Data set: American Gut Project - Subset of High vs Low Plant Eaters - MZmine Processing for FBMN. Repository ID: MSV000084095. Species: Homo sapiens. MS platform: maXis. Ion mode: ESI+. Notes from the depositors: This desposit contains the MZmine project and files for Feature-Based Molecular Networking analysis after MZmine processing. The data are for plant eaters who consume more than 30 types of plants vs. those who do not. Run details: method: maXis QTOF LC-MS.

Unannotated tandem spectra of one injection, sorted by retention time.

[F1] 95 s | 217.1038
m_z = [217.106, 144.082, 84.958, 148.093, 130.087, 196.131, 148.990, 189.100, 170.967, 93.067, 140.982, 198.045, 154.118, 186.088, 169.902, 172.130, 127.848]
h = [100, 39, 21, 17, 17, 14, 14, 14, 13, 12, 12, 11, 11, 10, 9, 9, 7]

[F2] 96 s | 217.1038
m_z = [217.103, 118.089, 174.101, 92.901, 94.064, 154.068, 107.051, 194.945, 139.075, 200.128, 128.069, 144.082, 172.944, 170.052]
h = [100, 13, 12, 12, 10, 8, 8, 7, 7, 7, 7, 6, 6, 5]

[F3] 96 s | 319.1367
m_z = [319.134, 134.081, 181.027, 106.070, 101.025, 267.048, 316.294, 317.181, 187.065, 273.125, 317.101, 113.107, 261.124, 275.921, 238.038, 170.911, 249.039, 316.680, 240.068, 212.063, 255.142, 255.230]
h = [100, 16, 11, 11, 11, 11, 10, 10, 10, 10, 10, 9, 9, 9, 9, 9, 8, 8, 8, 8, 8, 8]

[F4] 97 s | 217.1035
m_z = [217.104, 144.076, 121.098, 130.101, 190.225, 198.150, 211.204, 173.027, 147.986]
h = [100, 13, 9, 8, 8, 8, 7, 5, 5]

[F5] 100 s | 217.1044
m_z = [217.105, 144.080, 172.139, 173.139, 147.991, 192.093, 118.062, 173.082, 153.127, 110.061, 209.065, 84.960, 173.978, 199.163, 169.067, 211.013]
h = [100, 12, 10, 10, 9, 9, 9, 8, 8, 7, 7, 7, 5, 5, 5, 5]

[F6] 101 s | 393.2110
m_z = [393.209, 347.189, 149.025, 327.165, 365.198, 391.188, 326.230, 370.190, 269.076, 354.333, 235.029, 331.226, 167.036, 373.219, 185.008, 134.058, 216.917, 337.205, 391.293, 137.131, 200.101, 388.188]
h = [100, 10, 7, 3, 3, 3, 3, 2, 2, 2, 2, 2, 2, 2, 2, 2, 2, 2, 2, 2, 2, 2]

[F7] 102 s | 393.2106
m_z = [393.210, 347.184, 248.146, 329.173, 167.037, 380.360, 313.162, 345.188, 362.136, 391.348, 218.033, 143.113, 172.012, 194.123, 290.059, 104.941, 263.076, 373.194, 174.052, 198.072, 181.054, 311.159]
h = [100, 8, 3, 3, 3, 3, 3, 3, 3, 3, 2, 2, 2, 2, 2, 2, 2, 2, 2, 2, 2, 2]

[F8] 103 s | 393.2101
m_z = [393.209, 347.186, 149.022, 365.207, 183.032, 303.182, 389.250, 179.017, 327.179, 152.122, 207.920, 275.163, 288.062, 340.826, 366.207, 141.000, 198.113, 229.983, 333.174, 123.020, 193.065, 327.958]
h = [100, 11, 5, 3, 3, 3, 2, 2, 2, 2, 2, 2, 2, 2, 2, 2, 2, 2, 2, 2, 2, 2]

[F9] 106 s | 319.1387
m_z = [319.135, 284.156, 303.143, 158.121, 157.113, 223.088, 210.042, 291.095, 112.076, 207.096, 185.095, 216.257, 227.071, 159.114, 209.956, 272.068, 301.020, 129.101, 172.157, 130.067, 169.078, 243.086]
h = [100, 11, 10, 10, 10, 10, 8, 8, 8, 7, 7, 7, 7, 6, 6, 6, 6, 6, 6, 6, 6, 6]

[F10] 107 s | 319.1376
m_z = [319.134, 275.113, 317.174, 303.142, 317.105, 187.113, 207.028, 222.069, 305.043, 313.988, 84.078, 248.080, 101.069, 202.883, 317.214, 197.114, 152.986, 200.028, 225.037, 296.023, 146.059, 274.080]
h = [100, 13, 12, 11, 10, 9, 9, 9, 9, 9, 9, 9, 8, 8, 8, 8, 8, 8, 7, 7, 7, 7]

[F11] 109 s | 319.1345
m_z = [319.135, 303.142, 271.121, 311.077, 105.070, 191.062, 207.053, 170.032, 199.166, 232.078, 192.019, 314.152, 131.072, 261.132, 245.035, 283.256, 291.110, 220.025, 254.987, 278.244, 317.150, 257.088]
h = [100, 24, 18, 16, 15, 14, 13, 13, 12, 12, 12, 12, 11, 10, 10, 9, 9, 9, 9, 9, 8, 8]

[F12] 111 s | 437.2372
m_z = [437.234, 435.227, 323.041, 133.977, 238.106, 352.899, 232.039, 387.952, 221.022, 388.896, 117.068, 226.013, 205.971, 252.082, 299.146, 310.955, 150.004, 226.983, 241.176, 333.152, 434.903, 274.112]
h = [100, 20, 12, 11, 11, 10, 10, 9, 9, 9, 8, 8, 8, 8, 8, 8, 8, 8, 7, 7, 7, 6]

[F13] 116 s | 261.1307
m_z = [261.130, 170.061, 130.087, 189.075, 188.068, 174.030, 243.172, 215.090, 206.069, 237.064, 240.132, 114.981, 86.098, 85.049, 242.061, 88.039, 115.051, 83.979, 238.946, 149.052, 156.083, 193.987]
h = [100, 26, 16, 12, 12, 11, 10, 9, 9, 9, 9, 8, 8, 8, 8, 7, 7, 6, 6, 6, 6, 6]

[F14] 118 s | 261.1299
m_z = [261.133, 134.974, 155.150, 141.072, 225.042, 248.875, 203.077, 178.981, 205.012, 205.091, 199.010, 198.185, 101.108]
h = [100, 10, 10, 9, 9, 8, 8, 7, 7, 7, 6, 6, 6]

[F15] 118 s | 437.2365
m_z = [437.239, 214.030, 293.130, 113.060, 375.149, 396.145, 379.179, 137.001, 116.963, 122.978, 166.980, 223.027, 375.207, 200.969, 418.271, 166.122, 215.086, 224.989, 315.949, 359.105, 146.905, 164.920]
h = [100, 10, 9, 8, 7, 7, 7, 7, 6, 6, 6, 6, 6, 5, 5, 5, 5, 5, 5, 5, 5, 5]

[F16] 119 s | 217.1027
m_z = [217.100, 144.080, 143.076, 120.082, 132.098, 157.085, 200.062, 145.084, 111.082, 84.080, 86.023, 141.105, 153.014, 208.011, 174.955]
h = [100, 28, 20, 16, 15, 15, 15, 15, 13, 12, 10, 10, 10, 10, 8]

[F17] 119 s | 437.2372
m_z = [437.237, 209.004, 221.043, 107.048, 338.193, 365.198, 312.072, 330.176, 185.133, 328.140, 224.056, 149.012, 337.166, 243.904, 393.250, 108.994, 355.193, 293.092, 302.989, 215.020, 377.256, 415.145]
h = [100, 7, 6, 5, 5, 5, 5, 5, 5, 5, 5, 5, 5, 5, 5, 4, 4, 4, 4, 4, 4, 4]

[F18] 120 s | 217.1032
m_z = [217.102, 144.080, 150.962, 143.043, 174.950, 150.069, 171.032, 145.063, 149.941]
h = [100, 32, 9, 8, 7, 7, 5, 5, 4]

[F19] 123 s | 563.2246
m_z = [563.226, 123.078, 124.084, 283.123, 110.075, 545.210, 221.137, 263.095, 248.034, 293.101, 404.794, 253.113, 369.112, 516.187, 194.923, 248.056, 373.655, 125.087, 185.998, 204.102, 470.015, 149.079]
h = [100, 41, 34, 16, 12, 12, 11, 10, 9, 8, 8, 8, 8, 8, 7, 7, 7, 6, 6, 6, 6, 6]

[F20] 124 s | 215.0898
m_z = [215.088, 132.972, 111.980, 95.084, 156.945, 168.075, 169.932, 188.100, 121.100, 187.143, 192.017]
h = [100, 13, 11, 10, 10, 9, 8, 8, 5, 4, 3]

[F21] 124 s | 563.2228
m_z = [563.223, 123.078, 221.142, 124.090, 545.213, 249.145, 110.071, 253.109, 283.123, 337.218, 111.072, 412.832, 343.220, 140.105, 348.171, 259.108, 306.006, 366.079, 122.052, 122.071, 250.075, 332.100]
h = [100, 53, 22, 21, 18, 15, 14, 13, 13, 13, 11, 11, 9, 9, 9, 8, 8, 8, 8, 8, 8, 8]

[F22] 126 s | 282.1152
m_z = [123.078, 124.086, 110.070, 133.088, 89.058, 177.111, 253.114, 111.069, 125.089, 144.045, 280.164, 114.037, 139.100, 161.097, 145.075, 188.922, 221.144, 118.084, 82.076, 177.162, 154.998, 126.131]
h = [100, 90, 47, 12, 11, 11, 10, 7, 7, 6, 6, 5, 5, 5, 4, 4, 3, 3, 3, 3, 3, 3]

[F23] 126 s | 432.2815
m_z = [415.254, 89.058, 416.269, 133.087, 177.109, 293.116, 340.169, 155.034, 432.277, 215.024, 251.109, 201.164, 175.097, 191.109, 304.102, 260.945, 386.176, 226.145, 296.095, 390.210, 149.130, 190.049]
h = [100, 90, 32, 31, 28, 23, 23, 22, 22, 21, 21, 20, 19, 19, 18, 18, 18, 17, 17, 17, 16, 16]

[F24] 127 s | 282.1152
m_z = [124.086, 123.078, 110.069, 89.059, 253.107, 133.087, 221.137, 282.117, 144.048, 249.133, 177.115, 254.121, 247.241, 111.074, 125.093, 81.068, 82.051, 98.102, 122.071, 206.120, 161.087, 137.084]
h = [100, 97, 36, 26, 16, 13, 11, 9, 9, 8, 8, 7, 6, 6, 5, 4, 4, 4, 4, 4, 4, 3]

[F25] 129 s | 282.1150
m_z = [123.078, 124.084, 110.071, 89.059, 133.088, 82.053, 221.137, 253.117, 125.089, 111.076, 126.039, 195.121, 249.129, 137.064, 141.041, 147.079, 153.125, 135.834, 153.091, 265.156, 87.043, 193.153]
h = [100, 69, 55, 26, 16, 15, 11, 11, 8, 8, 8, 6, 6, 6, 6, 6, 5, 5, 5, 5, 5, 5]

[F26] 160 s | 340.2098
m_z = [89.058, 133.086, 102.067, 80.054, 124.080, 177.112, 155.100, 87.043, 90.063, 134.088, 107.069, 164.069, 146.093, 111.071, 131.070, 115.074, 221.138]
h = [100, 70, 21, 16, 15, 15, 7, 6, 6, 5, 5, 5, 4, 4, 4, 4, 3]

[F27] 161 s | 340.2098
m_z = [89.059, 133.085, 102.067, 177.112, 80.053, 124.081, 87.042, 182.080, 155.096, 111.073, 164.069, 164.103, 136.073, 221.138, 146.095, 134.088, 90.063]
h = [100, 59, 27, 25, 22, 18, 9, 7, 6, 6, 6, 5, 5, 4, 4, 4, 3]

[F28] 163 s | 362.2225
m_z = [89.059, 133.085, 102.067, 177.111, 80.054, 124.081, 146.094, 155.099, 134.090, 87.041, 111.072, 142.089, 178.117, 107.069, 199.125]
h = [100, 59, 23, 23, 21, 15, 9, 8, 7, 5, 5, 4, 3, 3, 3]

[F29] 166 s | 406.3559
m_z = [89.082, 133.120, 177.160, 155.140, 124.114, 146.134, 87.066, 80.076, 102.093, 404.322, 131.108, 107.097, 134.120, 259.231, 166.137, 221.198, 168.152, 239.211, 129.086, 374.267, 388.281, 213.165]
h = [100, 86, 25, 24, 24, 21, 20, 15, 13, 11, 11, 9, 8, 8, 8, 7, 7, 6, 6, 6, 5, 5]

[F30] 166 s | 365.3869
m_z = [183.197, 156.179, 184.200, 157.181]
h = [100, 78, 17, 9]

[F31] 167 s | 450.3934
m_z = [89.082, 133.120, 177.159, 102.094, 124.113, 80.075, 87.066, 155.139, 146.135, 134.124, 221.194, 199.179, 188.154, 131.104, 168.152, 447.856, 448.391, 239.210, 107.096]
h = [100, 81, 24, 22, 18, 14, 11, 10, 9, 8, 6, 5, 5, 4, 4, 4, 4, 3, 3]

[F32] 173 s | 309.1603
m_z = [309.161, 293.128, 266.105, 294.134, 251.080, 267.110, 265.096, 239.094, 210.092, 252.085, 238.087, 196.072, 279.111, 253.090, 89.060, 254.099, 224.072, 199.084, 295.139, 211.083, 197.082, 255.112]
h = [100, 27, 17, 15, 9, 7, 6, 6, 6, 5, 4, 4, 4, 3, 3, 3, 2, 2, 2, 2, 2, 2]

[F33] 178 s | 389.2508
m_z = [389.251, 387.235, 178.087, 387.198, 83.085, 371.229, 89.056, 129.071, 355.264, 331.213, 149.130, 217.121, 117.064, 147.115, 223.094, 132.077, 133.098, 347.209, 387.137, 202.088, 143.089, 263.094]
h = [100, 31, 6, 5, 4, 4, 4, 4, 3, 3, 3, 3, 3, 2, 2, 2, 2, 2, 2, 2, 2, 2]

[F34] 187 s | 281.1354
m_z = [281.139, 221.115, 123.077, 133.066, 95.084, 139.110, 152.150, 147.078, 223.133, 237.105, 191.110, 265.107, 252.191, 86.091, 177.057, 234.153, 253.252, 107.052, 142.078, 172.089, 138.093, 150.098]
h = [100, 16, 15, 14, 13, 12, 12, 12, 11, 11, 11, 10, 10, 10, 9, 9, 9, 9, 8, 8, 7, 7]

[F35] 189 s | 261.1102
m_z = [261.110, 105.068, 216.103, 102.055, 153.001, 95.049, 115.056, 149.036, 178.090, 127.105, 144.074, 124.083, 197.111, 102.091, 109.101, 182.185, 214.158, 229.142, 214.221, 244.160, 103.997, 110.071]
h = [100, 10, 9, 7, 6, 6, 6, 6, 5, 5, 5, 5, 5, 5, 5, 5, 5, 4, 4, 4, 4, 4]

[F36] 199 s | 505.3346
m_z = [505.334, 265.105, 503.320, 225.147, 145.099, 283.120, 205.125, 187.113, 131.087, 502.292, 149.099, 89.060, 251.094, 143.088, 147.081, 451.270, 503.253, 185.093, 183.096, 83.051, 195.109, 189.112]
h = [100, 10, 7, 5, 5, 4, 4, 4, 3, 3, 3, 3, 3, 3, 3, 3, 2, 2, 2, 2, 2, 2]

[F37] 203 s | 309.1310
m_z = [309.129, 249.113, 307.206, 125.099, 79.053, 91.052, 107.087, 148.111, 95.084, 250.112, 126.101, 220.045, 307.166, 145.097, 208.113, 150.091, 185.121, 249.172, 291.708, 260.097, 107.050, 147.080]
h = [100, 49, 35, 19, 16, 12, 12, 11, 10, 9, 9, 8, 8, 8, 8, 8, 8, 7, 7, 7, 7, 6]

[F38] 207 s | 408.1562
m_z = [263.082, 408.155, 309.088, 206.082, 205.076, 281.093, 264.084, 180.081, 204.067, 235.087, 208.076, 207.089, 234.081, 192.066, 362.142, 177.055, 193.075, 236.061, 179.070, 265.088, 311.089, 217.072]
h = [100, 75, 52, 51, 34, 21, 12, 10, 10, 9, 9, 8, 7, 7, 6, 6, 6, 5, 5, 5, 5, 5]

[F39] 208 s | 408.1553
m_z = [263.082, 408.156, 206.083, 205.076, 309.087, 180.081, 281.093, 264.082, 217.077, 362.152, 235.084, 234.080, 204.068, 179.070, 310.089, 193.077, 207.086, 216.067, 282.106, 86.097, 390.150, 208.074]
h = [100, 68, 35, 30, 26, 15, 15, 13, 12, 12, 8, 7, 7, 6, 6, 6, 6, 5, 5, 4, 4, 4]

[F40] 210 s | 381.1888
m_z = [381.189, 321.167, 323.148, 121.101, 379.175, 161.130, 322.169, 261.148, 319.154, 133.067, 139.112, 239.164, 379.242, 133.100, 323.184, 105.070, 107.088, 119.084, 162.131, 243.111, 93.069, 379.293]
h = [100, 31, 8, 7, 7, 6, 5, 5, 4, 2, 2, 2, 2, 2, 1, 1, 1, 1, 1, 1, 1, 1]

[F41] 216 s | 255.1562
m_z = [255.158, 220.032, 149.103, 131.067, 249.114, 107.087, 86.053, 123.076, 182.059, 178.982, 211.141, 145.052, 224.146, 231.160, 237.148, 97.100, 113.056, 225.111, 243.091, 155.059, 95.087, 98.975]
h = [100, 12, 12, 11, 10, 10, 10, 10, 10, 9, 9, 8, 8, 8, 8, 7, 7, 7, 7, 7, 6, 6]

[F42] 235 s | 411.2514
m_z = [411.250, 409.219, 349.197, 149.133, 351.177, 171.139, 107.086, 289.175, 147.118, 81.070, 350.195, 291.157, 352.179, 95.084, 121.100, 93.068, 135.117, 351.217, 189.162, 83.086, 95.049, 207.171]
h = [100, 37, 11, 10, 6, 6, 4, 4, 3, 3, 3, 3, 3, 3, 2, 2, 2, 2, 2, 2, 2, 2]

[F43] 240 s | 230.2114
m_z = [230.212, 202.217, 212.203, 133.100, 212.236, 184.210, 202.172, 213.201, 95.085, 138.094, 75.015, 203.227]
h = [100, 73, 24, 6, 5, 4, 3, 3, 3, 3, 2, 2]

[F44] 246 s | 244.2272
m_z = [202.217, 244.229, 81.069, 123.116, 85.063, 185.114, 184.207, 107.084, 226.216, 227.206, 95.083, 140.150, 185.210, 99.078, 195.110, 94.073, 156.103, 79.053, 143.088, 184.151, 203.222, 226.252]
h = [100, 99, 37, 25, 23, 20, 14, 11, 10, 8, 8, 7, 7, 6, 6, 5, 5, 5, 5, 5, 4, 4]

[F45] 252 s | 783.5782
m_z = [357.279, 373.274, 355.263, 358.282, 337.253, 375.292, 356.266, 374.274, 339.270, 215.183, 391.282, 312.159, 171.116, 175.149, 135.118, 133.099, 149.131, 121.101, 389.267, 338.254, 133.085, 781.422]
h = [100, 47, 43, 23, 18, 12, 10, 10, 8, 6, 6, 5, 5, 4, 4, 4, 4, 4, 4, 3, 3, 3]

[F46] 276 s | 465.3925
m_z = [149.095, 189.127, 411.362, 203.142, 150.099, 190.130, 175.111, 355.299, 412.369, 174.104, 121.099, 93.067, 133.086]
h = [100, 73, 21, 10, 10, 8, 6, 6, 5, 5, 5, 4, 3]

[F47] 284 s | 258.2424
m_z = [258.242, 230.248, 240.231, 212.238, 231.251]
h = [100, 35, 11, 3, 2]

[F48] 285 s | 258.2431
m_z = [258.242, 230.249, 240.233, 212.240, 231.254, 85.100, 90.056]
h = [100, 44, 19, 3, 2, 2, 2]

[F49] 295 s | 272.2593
m_z = [230.249, 272.260, 95.084, 109.102, 217.192, 141.124, 212.235, 97.099, 81.070, 254.247, 149.023, 235.208, 207.220, 112.116, 187.145, 84.984, 137.135, 231.255, 122.845, 224.129, 258.102, 175.110]
h = [100, 75, 37, 28, 27, 25, 21, 20, 16, 14, 11, 11, 10, 10, 10, 9, 9, 9, 8, 8, 8, 8]

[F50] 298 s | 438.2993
m_z = [438.298, 266.283, 199.169, 284.294, 420.285, 98.982, 267.284, 155.011, 364.254, 135.118, 111.116, 203.178, 163.144, 198.056, 285.303, 279.152, 421.297, 155.180, 421.343, 324.299, 259.217, 379.193]
h = [100, 52, 28, 27, 16, 11, 11, 10, 9, 7, 6, 6, 5, 5, 4, 4, 4, 4, 4, 4, 3, 3]

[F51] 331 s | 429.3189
m_z = [429.319, 165.091, 166.094, 427.357, 205.123, 95.084, 137.095]
h = [100, 56, 6, 3, 3, 3, 3]

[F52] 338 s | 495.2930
m_z = [495.294, 227.200, 493.313, 435.272, 228.203, 375.255, 89.058, 93.069, 436.268, 492.303, 433.297, 135.118, 109.098, 133.086, 107.086, 259.242, 133.103, 81.067, 233.230, 299.277, 85.099, 83.084]
h = [100, 22, 17, 12, 4, 4, 3, 3, 3, 3, 2, 2, 2, 2, 2, 2, 2, 2, 1, 1, 1, 1]

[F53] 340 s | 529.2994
m_z = [529.300, 526.387, 457.275, 508.377, 527.391, 509.384, 227.200, 275.109, 458.284, 109.103, 133.085, 510.380, 490.394, 149.134, 95.084, 315.075, 527.330, 147.115, 399.274, 203.094, 177.111, 291.229]
h = [100, 13, 13, 11, 10, 6, 4, 4, 4, 3, 2, 2, 2, 1, 1, 1, 1, 1, 1, 1, 1, 1]

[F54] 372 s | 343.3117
m_z = [343.311, 173.107, 160.099, 159.091, 174.112, 187.122, 145.074, 161.099, 216.157, 147.091, 131.059, 175.115, 341.297, 215.158, 157.076, 323.291, 132.068, 341.245, 109.099, 147.110, 160.039, 202.140]
h = [100, 18, 17, 6, 3, 2, 2, 1, 1, 1, 1, 1, 1, 1, 1, 1, 1, 1, 1, 1, 1, 1]

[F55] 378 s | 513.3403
m_z = [513.339, 333.281, 510.416, 142.026, 95.085, 493.371, 133.104, 283.176, 439.283, 81.067, 149.101, 165.091, 343.214, 255.211, 138.133, 331.267, 382.228, 334.283, 145.102, 124.998, 511.327, 93.066]
h = [100, 2, 1, 1, 1, 1, 1, 1, 1, 1, 1, 1, 1, 1, 1, 1, 1, 1, 1, 1, 1, 1]

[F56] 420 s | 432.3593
m_z = [414.348, 151.075, 415.352, 150.067, 191.106, 152.078, 166.084, 120.079, 135.079, 177.092, 205.120, 283.260, 165.088, 123.079, 416.355, 122.074]
h = [100, 88, 22, 15, 15, 9, 9, 6, 6, 5, 5, 5, 3, 3, 3, 3]

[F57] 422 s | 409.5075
m_z = [165.161, 177.168, 151.139, 191.186, 179.183, 219.232, 109.147, 251.272, 195.183, 119.136, 137.116, 95.125, 163.143, 205.209, 279.315, 335.402, 237.247, 107.130, 133.156, 223.224, 233.251, 293.333]
h = [100, 87, 57, 44, 43, 35, 34, 32, 24, 23, 23, 22, 21, 20, 20, 17, 17, 17, 17, 16, 15, 15]

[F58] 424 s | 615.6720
m_z = [615.672, 613.690, 95.124, 569.642, 133.157, 91.092, 241.283, 89.095, 612.742, 612.679, 612.709, 555.654, 427.410, 175.207, 183.192, 121.152, 149.198, 557.670, 83.120, 81.101, 105.115, 163.215]
h = [100, 15, 1, 1, 1, 1, 1, 1, 1, 1, 1, 1, 1, 1, 1, 1, 1, 1, 1, 1, 1, 1]

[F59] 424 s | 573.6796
m_z = [571.627, 573.680]
h = [100, 26]

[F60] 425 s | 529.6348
m_z = [529.634, 89.097, 95.125, 526.612, 177.187, 185.159, 109.147, 527.576, 133.141, 527.618, 149.197, 121.152, 79.088, 135.171, 526.657, 90.102, 81.103, 333.330, 105.088, 377.377, 117.142]
h = [100, 4, 2, 1, 1, 1, 1, 1, 1, 1, 1, 1, 1, 1, 1, 1, 1, 1, 1, 1, 1]
